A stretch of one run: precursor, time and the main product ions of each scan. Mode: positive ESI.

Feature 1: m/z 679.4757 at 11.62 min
677.786	19
677.456	62
677.119	100
676.787	66
496.331	33
467.812	19
467.311	39
447.296	23
438.288	35
409.770	15
409.268	30
389.252	20
380.247	24
117.091	16

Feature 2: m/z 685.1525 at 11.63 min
679.461	52
668.123	70
667.784	92
667.455	95
621.419	68
563.374	55
505.338	73
467.308	62
447.290	78
438.292	100
409.772	50
409.265	62
380.244	49
175.132	61

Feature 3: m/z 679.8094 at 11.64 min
677.784	31
677.455	47
677.122	100
676.786	82
525.350	40
496.829	36
496.330	52
467.810	34
467.309	75
447.295	44
438.288	62
409.268	65
389.251	45
380.247	38

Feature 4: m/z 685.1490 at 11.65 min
679.463	78
667.788	64
621.421	92
525.355	59
505.336	69
496.329	95
467.309	89
447.292	87
438.288	100
409.769	59
409.266	73
389.251	87
380.243	66
175.133	50

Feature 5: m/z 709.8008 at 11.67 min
707.157	5
706.476	4
706.138	4
688.475	5
688.138	12
687.806	36
687.468	80
687.136	100
686.801	88
365.136	8

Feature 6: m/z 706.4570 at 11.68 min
688.142	10
687.805	25
687.471	74
687.137	95
686.801	100
686.456	5
365.136	6

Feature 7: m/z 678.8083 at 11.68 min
677.121	51
676.788	46
525.349	54
496.828	45
496.329	80
467.809	52
467.308	87
447.294	73
438.286	96
409.769	41
409.267	100
389.252	65
380.247	87
117.090	46

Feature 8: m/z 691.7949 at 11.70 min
691.794	51
689.142	9
688.807	31
688.475	81
688.139	100
687.803	26
687.472	11
687.137	6

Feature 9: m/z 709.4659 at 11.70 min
706.481	5
706.150	9
688.470	5
688.141	14
687.807	29
687.472	65
687.136	100
686.802	81
365.136	5

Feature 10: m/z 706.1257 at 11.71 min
688.142	10
687.806	29
687.472	68
687.137	100
686.802	96

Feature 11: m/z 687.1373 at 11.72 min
687.137	100
438.289	1

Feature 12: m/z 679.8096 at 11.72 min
525.351	43
496.831	47
496.332	71
467.811	57
467.308	89
447.294	62
438.790	68
438.289	98
409.769	49
409.267	100
389.252	56
380.246	67
351.226	42
117.090	42

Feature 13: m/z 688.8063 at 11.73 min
687.137	100
686.802	85

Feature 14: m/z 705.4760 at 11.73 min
705.476	27
688.141	10
687.806	27
687.473	62
687.137	100
686.802	91
365.138	4

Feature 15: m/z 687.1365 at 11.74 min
687.472	66
687.137	100
686.802	88
686.457	1
686.127	1

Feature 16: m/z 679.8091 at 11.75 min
554.371	34
525.351	47
496.331	69
467.812	35
467.309	81
447.294	58
438.789	51
438.288	100
409.768	39
409.267	90
389.251	54
380.246	70
351.226	35
117.091	33

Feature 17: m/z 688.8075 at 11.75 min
687.137	100
686.802	87

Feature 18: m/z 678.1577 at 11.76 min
525.351	49
496.832	40
496.329	71
467.810	53
467.310	94
447.293	61
438.788	44
438.289	100
409.769	39
409.267	98
389.251	56
380.246	62
351.225	47
117.090	38

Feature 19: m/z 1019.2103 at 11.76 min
1019.211	100
1018.710	91
1018.569	2

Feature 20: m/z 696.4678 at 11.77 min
696.470	100
693.477	5
692.797	5
681.805	4
681.469	9
681.129	5
680.800	5
525.353	5
503.322	4
495.318	5
466.295	5
438.294	6
437.280	4
198.862	5

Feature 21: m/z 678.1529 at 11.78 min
554.371	39
525.350	45
496.329	81
467.810	46
467.309	91
447.293	68
438.790	48
438.286	91
409.767	35
409.266	100
389.251	77
380.247	73
351.225	44
117.090	39

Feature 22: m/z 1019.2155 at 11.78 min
1019.210	100
687.812	2
687.136	4
686.805	4

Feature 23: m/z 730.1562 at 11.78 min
730.157	100
711.480	6
711.141	6
706.478	14
706.147	9
705.807	9
705.479	9
687.806	50
687.470	64
687.133	66
686.803	82
686.432	6
681.135	7
365.134	7

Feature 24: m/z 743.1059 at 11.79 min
688.470	5
688.138	15
687.807	39
687.469	50
687.137	100
686.802	100

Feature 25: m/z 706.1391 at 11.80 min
706.147	69
688.139	10
687.806	22
687.470	58
687.137	100
686.803	86

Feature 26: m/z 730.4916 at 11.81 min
730.496	100
728.484	5
706.815	7
706.474	8
706.151	17
705.817	11
705.479	11
687.805	21
687.468	30
687.131	48
686.806	34
686.432	12
503.318	4
266.849	5

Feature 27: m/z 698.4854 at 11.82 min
696.802	55
696.469	100
696.134	87
681.135	6
466.300	4
408.264	4

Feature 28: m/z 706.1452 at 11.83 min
706.148	98
688.138	12
687.804	25
687.472	60
687.137	100
686.802	89
365.139	5

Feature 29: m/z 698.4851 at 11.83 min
696.805	54
696.469	100
696.133	76
408.258	5

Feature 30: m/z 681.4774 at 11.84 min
525.352	50
505.336	33
496.832	42
496.331	75
467.812	42
467.309	94
447.293	63
438.791	51
438.289	96
409.767	39
409.268	100
389.253	57
380.246	63
351.226	31

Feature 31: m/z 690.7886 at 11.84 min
688.474	9
688.140	23
687.806	70
687.471	100
687.137	59
686.803	6

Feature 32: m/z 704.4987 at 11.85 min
688.139	7
687.806	28
687.470	65
687.136	100
686.801	94
365.133	6

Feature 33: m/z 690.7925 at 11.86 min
688.473	8
688.140	23
687.806	66
687.471	100
687.137	58
686.801	4

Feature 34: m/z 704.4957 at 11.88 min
688.138	5
687.806	16
687.471	52
687.138	100
686.802	77
365.134	7

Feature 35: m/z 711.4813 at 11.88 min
711.483	16
688.142	11
687.806	24
687.470	75
687.136	100
686.801	85
216.918	4

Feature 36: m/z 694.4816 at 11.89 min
692.462	52
692.125	41
691.797	45
691.464	76
681.464	42
681.137	100
680.807	46
467.302	29
447.298	26
445.275	35
437.279	40
409.263	27
387.231	25
337.107	26

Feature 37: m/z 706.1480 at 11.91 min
706.148	100
688.142	1
687.806	3
687.470	10
687.136	16
686.801	13
366.144	1
365.136	1

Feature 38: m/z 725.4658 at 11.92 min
722.469	8
707.148	30
706.815	85
706.482	94
706.150	100
705.809	25
705.480	26
687.804	14
687.465	21
687.137	33
686.803	23
686.448	12
685.441	21
337.104	9

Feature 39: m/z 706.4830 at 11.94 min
706.484	100
688.138	1
687.807	2
687.474	4
687.137	7
686.801	8
467.313	1
447.292	1
438.286	1
389.250	1
380.243	1
365.136	1

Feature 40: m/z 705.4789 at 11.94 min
705.478	100
687.802	4
687.469	17
687.135	26
686.804	18
679.472	2
525.351	2
496.324	2
467.312	2
438.292	2
389.249	2
380.243	2
365.135	4
117.091	2

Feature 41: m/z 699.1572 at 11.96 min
697.137	33
696.802	90
696.467	100
696.133	79
554.376	18
525.353	30
496.330	36
467.811	20
467.307	37
447.295	22
438.290	40
409.767	20
409.266	41
389.245	22

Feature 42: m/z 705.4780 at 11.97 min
705.477	100
687.802	3
687.472	12
687.137	19
686.804	19
679.459	3
563.384	3
525.349	3
505.335	3
496.335	3
438.290	3
409.268	4
365.134	4
351.225	2

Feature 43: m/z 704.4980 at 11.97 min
687.804	30
687.472	67
687.138	78
686.798	100
621.423	17
563.378	13
554.372	18
496.336	26
467.309	22
438.289	23
409.264	30
389.247	14
371.241	16
365.139	21

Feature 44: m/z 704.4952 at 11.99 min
687.474	55
687.134	94
686.798	100
679.456	46
563.378	41
554.368	27
525.350	45
496.326	72
467.306	33
447.298	33
438.286	72
389.251	46
365.132	35
351.227	30

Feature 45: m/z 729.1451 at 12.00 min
726.172	4
707.815	5
707.491	14
707.157	30
706.818	71
706.484	100
706.147	81
705.478	5

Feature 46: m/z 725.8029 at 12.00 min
707.493	9
707.152	31
706.819	55
706.484	99
706.151	100
705.804	12
705.471	6
80.949	5

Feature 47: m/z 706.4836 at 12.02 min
706.484	100
687.138	1
686.798	1

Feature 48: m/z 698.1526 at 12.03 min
696.468	44
525.353	67
496.832	42
496.327	72
467.811	45
467.308	90
447.292	51
438.790	54
438.287	100
409.768	50
409.267	100
389.250	51
380.246	83
313.199	42

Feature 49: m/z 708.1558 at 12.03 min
706.483	100
706.149	80

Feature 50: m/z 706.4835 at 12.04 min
706.818	67
706.626	1
706.484	100
706.149	89
706.005	1
705.810	3
705.474	2

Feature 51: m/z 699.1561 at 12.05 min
525.351	61
496.834	40
496.331	58
467.810	42
467.308	73
447.292	62
438.788	43
438.288	100
409.767	40
409.266	94
389.249	38
380.245	72
313.200	34
117.091	37

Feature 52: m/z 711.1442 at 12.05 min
711.142	52
709.160	5
708.492	5
708.156	46
707.819	73
707.486	100
707.156	25
706.816	13
687.814	4
687.468	8
687.136	11
686.799	7
216.925	5

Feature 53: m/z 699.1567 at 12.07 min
554.373	50
525.350	65
496.833	39
496.328	64
467.809	57
467.308	87
447.291	56
438.790	52
438.287	95
409.769	38
409.267	100
389.250	66
380.247	66
117.090	42

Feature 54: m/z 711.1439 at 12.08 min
711.142	31
708.153	19
707.821	57
707.486	100
707.156	26
706.828	6
706.476	6
687.139	6
686.805	5

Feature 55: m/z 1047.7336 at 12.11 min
1047.729	100
352.897	2
226.952	8
218.920	3
216.921	2
158.966	2

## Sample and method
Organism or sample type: Homo sapiens
MS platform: maXis
Clinical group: pregnant
Method: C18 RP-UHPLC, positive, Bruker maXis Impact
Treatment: after probiotic supplement
Material: rectal swab
Title: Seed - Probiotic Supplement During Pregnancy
